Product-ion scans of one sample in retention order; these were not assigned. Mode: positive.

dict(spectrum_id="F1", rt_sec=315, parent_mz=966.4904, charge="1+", ms2={
    55.0184: 3,
    69.0703: 100,
    70.0736: 4,
    89.0599: 4,
    97.0649: 78,
    98.0681: 3,
    115.0755: 49,
    116.0788: 3,
    141.0910: 4,
    145.0496: 4,
    169.0861: 50,
    170.0896: 4,
    187.0966: 15,
    193.1224: 6,
    211.1332: 4,
    217.0709: 3,
    241.1071: 33,
    242.1104: 3,
    259.1175: 12,
    283.1537: 16,
    301.1640: 5,
    313.1275: 3,
    331.1389: 6,
    355.1755: 13,
    373.1861: 6,
    427.1966: 4,
    445.2080: 3,
    447.3485: 2
})

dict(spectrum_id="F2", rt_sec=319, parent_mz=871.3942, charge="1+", ms2={
    69.0703: 100,
    70.0736: 6,
    81.9720: 3,
    97.0651: 36,
    115.0756: 21,
    129.0908: 6,
    169.0862: 6,
    227.0899: 7,
    241.1054: 4,
    242.2844: 19,
    281.0996: 4,
    299.1094: 14,
    341.1567: 5,
    371.1325: 11,
    388.4730: 4,
    399.3274: 5,
    407.1752: 4,
    409.1835: 4,
    413.1791: 36,
    414.1827: 6,
    424.5117: 4,
    481.2047: 6,
    485.1985: 24,
    558.3202: 4,
    721.2767: 4,
    827.0690: 4,
    852.2006: 4,
    871.3936: 23
})

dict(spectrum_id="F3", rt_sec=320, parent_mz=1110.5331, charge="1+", ms2={
    55.0183: 3,
    69.0703: 100,
    70.0736: 4,
    89.0598: 5,
    97.0649: 82,
    98.0682: 4,
    115.0755: 38,
    141.0909: 5,
    145.0497: 5,
    147.1169: 3,
    169.0861: 57,
    170.0894: 4,
    187.0965: 11,
    193.1224: 7,
    211.1331: 4,
    217.0709: 4,
    241.1071: 40,
    242.1106: 4,
    259.1175: 8,
    283.1537: 16,
    301.1652: 2,
    313.1276: 6,
    331.1389: 5,
    355.1756: 13,
    356.1792: 2,
    373.1860: 3,
    427.1967: 5,
    445.2065: 3
})

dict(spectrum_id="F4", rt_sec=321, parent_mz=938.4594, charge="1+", ms2={
    55.0184: 3,
    69.0703: 100,
    70.0736: 4,
    89.0599: 5,
    97.0649: 74,
    98.0683: 4,
    115.0754: 39,
    129.0910: 10,
    141.0910: 4,
    145.0496: 5,
    169.0861: 46,
    170.0895: 3,
    187.0966: 13,
    193.1225: 4,
    217.0713: 3,
    241.1072: 29,
    242.1104: 3,
    259.1175: 10,
    283.1539: 12,
    301.1641: 2,
    313.1279: 3,
    331.1387: 5,
    355.1757: 8,
    373.1862: 4,
    403.1603: 2,
    427.1973: 2
})

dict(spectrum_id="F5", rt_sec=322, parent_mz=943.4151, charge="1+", ms2={
    55.0184: 4,
    69.0703: 100,
    70.0736: 7,
    89.0599: 4,
    97.0650: 49,
    98.0682: 5,
    115.0756: 20,
    116.0786: 4,
    129.0906: 7,
    169.0862: 6,
    209.0795: 4,
    227.0896: 6,
    273.9843: 4,
    281.1006: 6,
    299.1092: 27,
    337.1598: 4,
    341.1584: 6,
    371.1315: 15,
    395.1645: 11,
    413.1796: 24,
    414.1817: 4,
    429.2986: 5,
    443.1529: 4,
    485.2022: 5,
    512.7819: 4,
    557.2180: 6,
    562.5102: 4,
    943.4180: 5
})

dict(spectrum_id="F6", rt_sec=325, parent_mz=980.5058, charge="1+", ms2={
    55.0183: 2,
    69.0703: 100,
    70.0736: 4,
    89.0600: 4,
    97.0649: 70,
    98.0683: 3,
    115.0754: 51,
    116.0787: 3,
    129.0911: 21,
    141.0908: 4,
    145.0495: 4,
    169.0861: 45,
    187.0967: 16,
    193.1226: 4,
    211.1337: 3,
    241.1072: 30,
    242.1105: 2,
    259.1175: 13,
    283.1535: 16,
    284.1565: 3,
    301.1635: 7,
    313.1271: 4,
    331.1381: 6,
    355.1747: 10,
    373.1857: 8,
    427.1956: 4,
    445.2099: 3
})

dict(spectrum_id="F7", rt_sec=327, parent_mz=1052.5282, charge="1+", ms2={
    55.0184: 4,
    69.0703: 100,
    70.0736: 4,
    89.0597: 4,
    97.0649: 78,
    98.0680: 3,
    115.0754: 42,
    129.0911: 13,
    141.0911: 4,
    145.0495: 5,
    169.0860: 57,
    170.0894: 3,
    187.0965: 12,
    193.1224: 4,
    217.0712: 3,
    241.1071: 33,
    242.1110: 3,
    259.1174: 11,
    283.1537: 16,
    284.1572: 2,
    301.1641: 5,
    313.1272: 5,
    331.1386: 6,
    343.2222: 3,
    355.1753: 12,
    373.1853: 5,
    427.1958: 4,
    445.2047: 3
})

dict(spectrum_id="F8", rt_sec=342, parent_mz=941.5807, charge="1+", ms2={
    467.2980: 100,
    468.3029: 22,
    479.4835: 2,
    497.2716: 40,
    498.2750: 9,
    926.6862: 2
})

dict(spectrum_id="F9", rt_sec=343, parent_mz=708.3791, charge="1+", ms2={
    89.0598: 84,
    90.0631: 3,
    91.0391: 3,
    145.0496: 97,
    146.0530: 5,
    163.0603: 2,
    189.0755: 3,
    217.0709: 100,
    218.0745: 9,
    259.2265: 5,
    261.0965: 2,
    289.0913: 19,
    290.0945: 3,
    331.2481: 2,
    361.1132: 8,
    403.2691: 5,
    433.1348: 2,
    475.2908: 4
})

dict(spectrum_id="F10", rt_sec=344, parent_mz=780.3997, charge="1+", ms2={
    89.0598: 71,
    90.0632: 3,
    145.0496: 86,
    146.0530: 5,
    189.0758: 3,
    217.0709: 100,
    218.0742: 8,
    259.2265: 2,
    261.0969: 3,
    289.0914: 22,
    290.0949: 2,
    361.1131: 12,
    362.1167: 2,
    403.2690: 2,
    433.1343: 6,
    447.3470: 3,
    475.2905: 3,
    547.3116: 2
})

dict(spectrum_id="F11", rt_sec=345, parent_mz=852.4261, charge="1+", ms2={
    69.0703: 3,
    89.0598: 58,
    145.0496: 75,
    146.0529: 3,
    169.0865: 2,
    217.0710: 100,
    218.0746: 7,
    261.0968: 2,
    289.0914: 28,
    361.1136: 12,
    433.1341: 7,
    492.4028: 8
})

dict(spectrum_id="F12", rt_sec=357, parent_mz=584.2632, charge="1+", ms2={
    211.0862: 3,
    227.1183: 5,
    269.1049: 2,
    271.1089: 3,
    271.1417: 3,
    283.2830: 2,
    286.1309: 24,
    287.1349: 4,
    299.1385: 100,
    300.1420: 11,
    584.2631: 4
})

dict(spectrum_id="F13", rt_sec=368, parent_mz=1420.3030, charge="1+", ms2={
    78.9681: 3,
    80.9443: 2,
    102.8961: 2,
    247.8565: 3,
    261.9955: 3,
    281.2946: 39,
    282.2787: 100,
    283.2824: 9,
    294.9342: 3,
    299.3050: 27,
    308.9592: 2,
    310.3127: 3,
    334.6563: 3,
    335.8817: 3,
    388.4051: 3,
    461.0537: 3,
    514.3637: 3,
    537.5354: 24,
    1287.6565: 3
})

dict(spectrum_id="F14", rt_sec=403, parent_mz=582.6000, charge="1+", ms2={
    89.0326: 3,
    132.9031: 3,
    281.2933: 29,
    282.2781: 100,
    283.2821: 20,
    299.3051: 33,
    344.9680: 4,
    390.6652: 5,
    471.0080: 5,
    490.6594: 4,
    505.7407: 4,
    537.5350: 18
})

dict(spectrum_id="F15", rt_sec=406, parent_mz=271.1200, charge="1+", ms2={
    64.9782: 6,
    75.9321: 6,
    90.9768: 8,
    115.0199: 7,
    124.0879: 9,
    124.9709: 8,
    135.0029: 29,
    148.0866: 29,
    149.0720: 12,
    162.9975: 41,
    184.8883: 10,
    204.1264: 7,
    225.1106: 9,
    230.1403: 100,
    231.1243: 54
})

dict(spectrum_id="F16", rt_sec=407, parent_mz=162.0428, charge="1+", ms2={
    73.0287: 4,
    90.9767: 12,
    98.0002: 3,
    116.0705: 2,
    116.9720: 2,
    117.9799: 2,
    121.0162: 66,
    121.0759: 2,
    122.0000: 4,
    122.0713: 9,
    122.0840: 2,
    123.0793: 2,
    139.0268: 70,
    140.0821: 4,
    162.0429: 100
})

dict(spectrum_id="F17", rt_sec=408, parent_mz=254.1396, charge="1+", ms2={
    53.0071: 2,
    78.9723: 3,
    172.0864: 6,
    184.8882: 3,
    195.0126: 19,
    217.1228: 3,
    254.1403: 100
})

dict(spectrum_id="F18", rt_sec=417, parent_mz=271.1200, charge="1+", ms2={
    55.9183: 5,
    60.0003: 4,
    64.9777: 9,
    90.9768: 25,
    100.9123: 5,
    124.0872: 7,
    135.0030: 64,
    148.0869: 7,
    149.0714: 6,
    162.9983: 67,
    184.8889: 5,
    230.0902: 6,
    230.1405: 100,
    231.1234: 40,
    254.1421: 5
})

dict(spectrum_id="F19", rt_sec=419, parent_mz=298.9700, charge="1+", ms2={
    64.9779: 2,
    87.0442: 2,
    87.9771: 12,
    89.0598: 13,
    90.9767: 43,
    104.0085: 7,
    133.0858: 6,
    162.9979: 100,
    164.0022: 3,
    184.8888: 12,
    190.0204: 3,
    230.9866: 3,
    283.1744: 3
})

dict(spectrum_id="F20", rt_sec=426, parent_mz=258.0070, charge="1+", ms2={
    80.9482: 2,
    87.9772: 100,
    90.9769: 15,
    104.0084: 77,
    105.0036: 8,
    120.9874: 6,
    147.0142: 17,
    148.0095: 4,
    155.9645: 6,
    190.0200: 23
})

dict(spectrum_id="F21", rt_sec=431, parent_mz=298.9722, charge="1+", ms2={
    87.9772: 11,
    89.0599: 6,
    90.9768: 39,
    95.0104: 4,
    104.0083: 7,
    133.0857: 2,
    162.9980: 100,
    164.0014: 4,
    184.8889: 11,
    190.0204: 7,
    230.9849: 8,
    283.1745: 2
})

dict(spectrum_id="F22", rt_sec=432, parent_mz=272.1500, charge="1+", ms2={
    64.9778: 8,
    69.0451: 3,
    90.9766: 10,
    102.9829: 2,
    124.0868: 11,
    125.0710: 2,
    135.0028: 27,
    148.0869: 9,
    149.0713: 7,
    162.9981: 29,
    184.8889: 3,
    189.1134: 4,
    190.0978: 2,
    230.1405: 55,
    231.1240: 32,
    231.1436: 5,
    232.0699: 25,
    272.1498: 100
})

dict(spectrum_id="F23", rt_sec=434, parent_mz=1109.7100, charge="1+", ms2={
    54.9325: 4,
    90.9767: 100,
    104.9438: 4,
    109.9321: 4,
    158.9643: 64,
    184.0257: 15,
    226.0356: 26,
    226.9520: 52,
    240.9442: 4,
    456.4999: 5,
    527.0097: 5
})

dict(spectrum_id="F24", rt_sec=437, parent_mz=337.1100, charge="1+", ms2={
    64.9779: 27,
    66.0239: 4,
    71.0859: 6,
    81.0015: 5,
    90.9768: 100,
    158.9642: 51,
    226.9525: 25,
    296.1501: 12
})

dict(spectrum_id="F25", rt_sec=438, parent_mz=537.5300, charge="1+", ms2={
    90.9771: 3,
    91.0578: 7,
    149.0452: 3,
    158.9641: 2,
    162.9971: 2,
    167.0558: 10,
    252.2702: 2,
    264.2688: 50,
    281.2949: 29,
    282.2784: 100,
    283.2830: 19,
    299.0614: 16,
    299.3050: 22,
    300.0625: 8,
    300.3092: 4,
    537.5353: 4
})

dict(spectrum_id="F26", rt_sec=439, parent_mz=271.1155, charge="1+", ms2={
    53.9304: 1,
    64.9778: 2,
    90.9766: 10,
    104.0843: 1,
    124.0867: 9,
    133.9825: 2,
    135.0028: 44,
    148.0871: 8,
    149.0706: 3,
    155.1225: 2,
    162.9980: 31,
    184.8891: 7,
    189.1142: 3,
    212.1187: 3,
    213.1154: 2,
    214.0783: 1,
    222.9208: 2,
    225.1095: 4,
    229.1050: 2,
    229.1450: 2,
    230.0906: 2,
    230.1403: 46,
    231.1234: 24,
    254.1399: 2,
    268.1179: 2,
    271.1151: 100
})

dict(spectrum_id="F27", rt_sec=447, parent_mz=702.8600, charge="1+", ms2={
    62.0619: 3,
    64.9780: 3,
    73.0287: 5,
    87.9767: 3,
    90.9768: 38,
    144.9553: 4,
    158.9642: 48,
    191.9671: 3,
    226.9517: 100,
    227.9547: 3,
    362.9274: 14
})

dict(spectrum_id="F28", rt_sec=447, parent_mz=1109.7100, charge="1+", ms2={
    77.9165: 3,
    90.9767: 100,
    158.9641: 67,
    184.0244: 19,
    226.0347: 25,
    226.9515: 42,
    876.9396: 5
})

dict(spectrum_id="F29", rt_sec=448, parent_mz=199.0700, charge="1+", ms2={
    59.0609: 3,
    74.0967: 8,
    90.9767: 100,
    98.0600: 2,
    100.0758: 3,
    117.0214: 5,
    139.0865: 5,
    158.1540: 6,
    182.0479: 19
})

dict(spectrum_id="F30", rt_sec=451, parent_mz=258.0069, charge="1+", ms2={
    80.9481: 7,
    87.9771: 100,
    90.9767: 12,
    104.0084: 76,
    105.0034: 9,
    120.9872: 5,
    122.9827: 5,
    147.0144: 14,
    148.0092: 2,
    190.0200: 22
})

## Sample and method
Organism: Rattus norvegicus
Mass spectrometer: Q Exactive
Preparation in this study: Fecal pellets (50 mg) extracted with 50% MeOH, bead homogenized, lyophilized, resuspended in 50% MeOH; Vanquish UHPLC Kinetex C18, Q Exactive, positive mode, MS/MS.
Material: feces
Title: ONR RatStudy
